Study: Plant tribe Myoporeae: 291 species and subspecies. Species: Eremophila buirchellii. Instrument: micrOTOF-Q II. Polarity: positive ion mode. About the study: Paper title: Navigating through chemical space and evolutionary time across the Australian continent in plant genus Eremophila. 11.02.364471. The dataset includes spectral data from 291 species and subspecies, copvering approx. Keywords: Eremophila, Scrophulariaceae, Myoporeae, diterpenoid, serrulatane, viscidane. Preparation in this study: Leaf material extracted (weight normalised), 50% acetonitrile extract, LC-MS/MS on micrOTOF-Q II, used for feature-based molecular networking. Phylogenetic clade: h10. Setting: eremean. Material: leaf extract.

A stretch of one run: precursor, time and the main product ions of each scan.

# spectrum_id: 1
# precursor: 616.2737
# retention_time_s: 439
mz height
70.069 27
207.064 86
247.140 26
248.167 999
249.112 29
249.166 201
250.176 29
308.188 24
365.222 33
616.280 548
END

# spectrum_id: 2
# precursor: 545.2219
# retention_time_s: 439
mz height
147.044 32
159.111 40
175.039 37
207.065 999
208.077 123
209.066 24
351.111 73
367.102 23
369.121 160
370.125 43
END

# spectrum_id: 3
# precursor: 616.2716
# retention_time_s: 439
mz height
179.085 42
213.186 30
248.164 999
248.274 54
249.116 55
249.170 207
250.191 29
577.214 31
616.272 551
END

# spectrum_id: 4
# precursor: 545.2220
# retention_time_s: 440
mz height
118.857 40
127.045 33
175.037 49
207.066 999
207.137 36
208.065 141
351.102 53
361.128 35
369.117 109
370.127 51
END

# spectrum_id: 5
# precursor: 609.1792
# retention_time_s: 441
mz height
85.029 43
86.094 33
129.051 52
147.063 74
177.059 42
207.069 213
301.070 999
302.069 235
303.062 35
553.745 35
END

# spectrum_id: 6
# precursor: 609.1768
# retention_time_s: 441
mz height
71.047 64
85.030 86
129.053 70
145.058 24
207.064 185
211.171 26
301.072 999
302.078 157
463.126 29
553.753 26
END

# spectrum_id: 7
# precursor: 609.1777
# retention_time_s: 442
mz height
71.052 33
85.028 47
129.058 43
207.070 150
208.075 23
301.070 999
302.073 205
303.074 23
463.120 23
463.190 27
END

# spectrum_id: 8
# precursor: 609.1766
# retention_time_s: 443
mz height
71.049 42
85.027 76
129.055 52
147.067 30
207.064 211
208.062 25
301.071 999
302.073 149
303.083 39
463.114 36
END

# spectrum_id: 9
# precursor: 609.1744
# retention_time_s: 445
mz height
71.051 37
85.028 73
85.055 44
129.053 88
177.056 35
207.065 502
301.067 999
302.074 198
369.114 45
463.107 35
END

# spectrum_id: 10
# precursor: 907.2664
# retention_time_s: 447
mz height
207.065 999
208.064 119
253.085 43
261.064 42
369.119 178
384.082 37
389.161 37
421.130 44
END

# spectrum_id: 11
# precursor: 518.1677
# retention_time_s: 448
mz height
99.036 41
207.065 999
208.072 128
217.191 67
251.175 44
252.197 47
302.158 49
351.101 66
369.108 176
436.805 44
END

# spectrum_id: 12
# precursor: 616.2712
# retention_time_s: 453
mz height
175.049 47
181.060 47
206.867 49
207.064 101
250.096 53
614.447 64
616.271 999
END

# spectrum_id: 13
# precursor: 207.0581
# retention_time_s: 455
mz height
65.039 129
90.045 133
91.054 999
118.040 207
119.049 475
132.017 153
135.045 172
147.043 377
149.027 211
179.067 143
END

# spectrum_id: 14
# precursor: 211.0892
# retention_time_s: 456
mz height
79.054 221
81.069 140
91.055 309
95.013 999
96.017 82
107.050 104
119.085 452
129.070 352
147.080 890
148.085 135
END

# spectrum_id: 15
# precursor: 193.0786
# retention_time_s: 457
mz height
79.054 542
81.032 242
81.069 294
91.055 939
93.070 228
95.013 999
117.071 192
119.086 956
129.071 437
147.081 665
END

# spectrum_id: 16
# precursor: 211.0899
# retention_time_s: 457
mz height
79.055 197
81.033 100
81.069 163
91.054 296
95.013 999
119.086 413
125.059 82
129.070 316
147.080 896
148.083 131
END

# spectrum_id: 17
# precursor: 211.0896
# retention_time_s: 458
mz height
79.055 149
81.034 80
81.068 120
91.054 233
95.013 999
117.071 65
119.085 415
129.070 288
147.081 802
148.085 81
END

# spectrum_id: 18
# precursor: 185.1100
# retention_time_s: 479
mz height
69.032 214
83.049 999
84.051 58
139.112 186
END

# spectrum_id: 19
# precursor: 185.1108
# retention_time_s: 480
mz height
69.033 105
83.049 999
84.052 27
139.112 156
140.114 25
END

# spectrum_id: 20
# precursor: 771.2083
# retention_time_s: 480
mz height
207.065 999
409.096 196
427.103 589
428.107 222
445.110 144
446.114 100
717.181 114
735.197 130
753.206 271
754.201 197
END

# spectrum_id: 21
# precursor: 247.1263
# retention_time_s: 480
mz height
83.049 999
84.051 50
91.056 195
93.069 319
111.008 62
119.048 53
121.066 408
131.054 57
149.063 168
163.087 53
END

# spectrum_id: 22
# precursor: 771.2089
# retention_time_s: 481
mz height
207.066 999
208.069 244
409.092 258
427.101 745
428.100 212
445.112 296
717.171 174
735.213 292
753.204 469
771.208 472
END

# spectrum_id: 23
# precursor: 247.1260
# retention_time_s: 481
mz height
83.049 999
91.054 196
93.070 209
95.011 55
107.051 84
107.083 63
111.009 70
121.066 337
131.050 66
149.059 294
END

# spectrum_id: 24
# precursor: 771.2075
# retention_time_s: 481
mz height
207.065 999
409.085 143
427.105 600
428.111 159
445.114 118
717.180 137
735.195 157
753.204 283
754.211 121
771.213 332
END

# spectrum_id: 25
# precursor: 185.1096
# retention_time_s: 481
mz height
69.034 120
69.067 35
83.049 999
84.052 91
139.112 187
END

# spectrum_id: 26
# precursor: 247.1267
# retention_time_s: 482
mz height
83.049 999
91.055 216
93.070 235
103.056 66
119.049 123
121.065 455
122.066 63
131.053 82
149.060 298
159.079 65
END

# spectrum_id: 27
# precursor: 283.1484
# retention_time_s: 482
mz height
83.049 999
91.054 47
93.068 57
95.013 107
107.053 39
111.007 67
121.066 203
135.116 42
149.059 297
163.074 80
END

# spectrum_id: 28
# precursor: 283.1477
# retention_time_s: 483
mz height
83.049 999
84.053 49
91.055 38
93.070 73
95.013 95
107.049 41
121.063 182
135.115 54
149.060 188
163.077 46
END

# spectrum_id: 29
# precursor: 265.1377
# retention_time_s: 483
mz height
79.053 134
81.070 131
83.049 999
85.065 182
93.069 208
95.013 204
121.099 191
125.060 258
135.115 144
163.073 215
END

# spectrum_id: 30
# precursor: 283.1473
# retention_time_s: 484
mz height
83.049 999
84.053 83
91.055 40
93.071 55
95.012 100
121.065 204
125.060 43
139.037 43
149.059 211
150.061 40
END

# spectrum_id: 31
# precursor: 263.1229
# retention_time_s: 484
mz height
81.072 153
83.049 999
107.089 112
111.007 264
117.068 121
119.083 121
121.064 108
125.059 171
135.081 132
163.074 156
END

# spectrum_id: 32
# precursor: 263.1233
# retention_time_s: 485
mz height
79.054 97
83.049 999
95.011 115
95.082 100
107.083 112
111.011 130
125.060 134
135.082 100
157.093 99
163.075 134
END

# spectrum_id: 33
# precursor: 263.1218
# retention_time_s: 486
mz height
79.053 106
81.068 114
83.048 999
93.070 113
95.011 124
107.086 118
111.007 164
125.061 212
135.116 111
163.076 155
END

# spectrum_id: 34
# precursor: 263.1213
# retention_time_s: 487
mz height
79.054 135
81.068 203
83.050 999
93.071 121
95.013 220
95.088 121
107.084 95
135.081 117
151.072 142
163.078 205
END

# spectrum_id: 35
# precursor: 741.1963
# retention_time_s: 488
mz height
177.055 999
409.093 161
427.101 723
428.105 165
445.110 199
603.146 142
687.172 156
705.200 172
723.186 236
741.205 287
END

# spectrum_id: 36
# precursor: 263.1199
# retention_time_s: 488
mz height
79.055 163
81.067 194
83.049 999
93.071 134
95.085 78
107.086 130
111.011 348
117.069 79
125.068 86
163.078 172
END

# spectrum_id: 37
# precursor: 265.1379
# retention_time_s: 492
mz height
79.054 218
81.071 330
83.050 999
93.068 167
95.014 248
107.087 229
111.009 409
125.063 221
135.115 193
163.076 228
END

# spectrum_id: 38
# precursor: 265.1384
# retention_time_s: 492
mz height
79.055 160
81.071 213
83.049 999
93.069 201
95.014 154
111.010 325
121.100 126
125.058 220
135.117 181
163.076 292
END

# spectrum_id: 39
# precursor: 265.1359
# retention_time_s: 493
mz height
79.054 149
81.071 212
83.049 999
95.012 241
97.066 170
107.082 240
111.010 262
125.060 231
135.118 161
163.075 273
END

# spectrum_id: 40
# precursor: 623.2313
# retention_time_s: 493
mz height
149.096 123
175.048 44
207.065 999
208.070 122
325.130 38
383.097 95
384.095 25
399.158 57
399.225 23
400.162 27
END

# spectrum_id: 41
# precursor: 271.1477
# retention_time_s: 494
mz height
71.012 238
81.070 394
83.049 999
95.086 482
99.009 508
123.081 265
125.058 362
133.067 460
137.060 213
151.078 412
END

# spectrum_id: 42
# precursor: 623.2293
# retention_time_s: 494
mz height
149.097 110
175.041 50
207.065 999
208.070 150
223.134 46
325.129 50
383.100 85
384.098 24
399.165 77
457.124 23
END

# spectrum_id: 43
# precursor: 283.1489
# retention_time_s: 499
mz height
81.071 158
83.049 79
95.014 427
107.085 127
119.087 165
129.069 85
147.080 999
149.098 80
165.087 131
175.073 89
END

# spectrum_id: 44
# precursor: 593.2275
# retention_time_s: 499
mz height
147.043 70
149.097 100
177.055 665
178.060 56
207.065 999
208.067 102
325.130 83
353.086 160
369.122 135
399.163 102
END

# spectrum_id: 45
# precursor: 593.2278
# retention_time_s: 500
mz height
147.043 89
149.095 178
177.055 870
178.061 159
207.066 999
223.142 80
325.131 85
353.089 160
369.117 157
399.168 108
END

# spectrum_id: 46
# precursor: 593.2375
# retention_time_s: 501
mz height
147.045 42
149.094 126
177.055 640
178.056 43
207.065 999
208.065 86
325.135 42
353.082 120
369.114 149
399.179 45
END

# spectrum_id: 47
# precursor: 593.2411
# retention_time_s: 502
mz height
149.096 86
177.055 461
178.066 66
207.064 999
208.072 74
223.137 46
325.143 55
353.085 69
369.117 119
399.175 71
END

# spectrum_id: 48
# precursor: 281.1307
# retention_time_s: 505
mz height
81.070 61
83.049 999
95.012 124
95.085 61
135.075 82
135.116 67
147.077 140
163.071 197
191.070 103
217.122 71
END

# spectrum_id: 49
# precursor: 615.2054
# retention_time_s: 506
mz height
81.070 280
149.096 999
150.100 172
167.107 604
168.109 140
287.054 964
288.057 158
293.138 158
311.149 335
329.162 276
END

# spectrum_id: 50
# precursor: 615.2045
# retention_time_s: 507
mz height
81.070 333
121.101 122
149.097 978
167.106 686
168.107 100
287.056 999
288.061 135
293.133 172
311.149 290
329.158 353
END

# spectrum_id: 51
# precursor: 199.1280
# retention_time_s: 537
mz height
79.054 893
81.069 999
83.050 644
91.056 213
93.070 680
95.086 350
97.065 553
107.087 472
125.060 324
135.116 373
END

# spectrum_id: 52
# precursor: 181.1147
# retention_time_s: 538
mz height
67.053 233
77.038 360
79.055 999
81.069 803
83.052 240
91.054 305
93.071 710
97.065 264
107.089 205
135.133 148
END

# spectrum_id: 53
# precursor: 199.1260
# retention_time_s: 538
mz height
77.038 237
79.055 915
81.070 999
83.049 990
93.070 615
95.084 470
97.065 563
107.086 551
125.060 347
135.117 390
END

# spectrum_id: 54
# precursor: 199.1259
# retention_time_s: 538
mz height
77.039 194
79.054 999
81.070 827
83.049 829
93.070 734
95.086 304
97.065 441
107.086 499
125.060 441
135.116 330
END

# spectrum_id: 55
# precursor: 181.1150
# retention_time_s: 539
mz height
77.038 330
79.053 999
81.070 521
83.050 213
91.054 178
93.070 593
95.085 186
97.065 171
107.085 259
125.062 116
END

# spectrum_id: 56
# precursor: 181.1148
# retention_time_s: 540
mz height
77.038 288
79.054 999
81.070 575
83.048 258
91.054 174
93.070 611
95.086 174
97.065 282
107.085 233
135.118 147
END

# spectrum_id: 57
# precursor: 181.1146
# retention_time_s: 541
mz height
77.038 258
79.054 999
81.070 471
83.048 215
91.055 213
93.070 481
95.086 159
97.066 224
107.085 221
135.116 134
END

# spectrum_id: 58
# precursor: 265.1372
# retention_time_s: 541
mz height
79.053 75
83.050 999
95.014 200
107.084 124
111.008 381
117.067 184
119.085 103
121.062 80
135.079 121
163.081 115
END

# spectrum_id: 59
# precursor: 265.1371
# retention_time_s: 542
mz height
83.049 999
85.062 76
91.055 68
95.015 142
107.084 80
111.009 201
119.084 78
121.100 98
135.079 167
163.079 61
END

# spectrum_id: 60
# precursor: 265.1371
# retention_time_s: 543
mz height
79.053 95
83.049 999
84.052 68
95.013 393
107.084 94
111.008 284
119.083 133
121.100 105
135.079 121
163.073 80
END
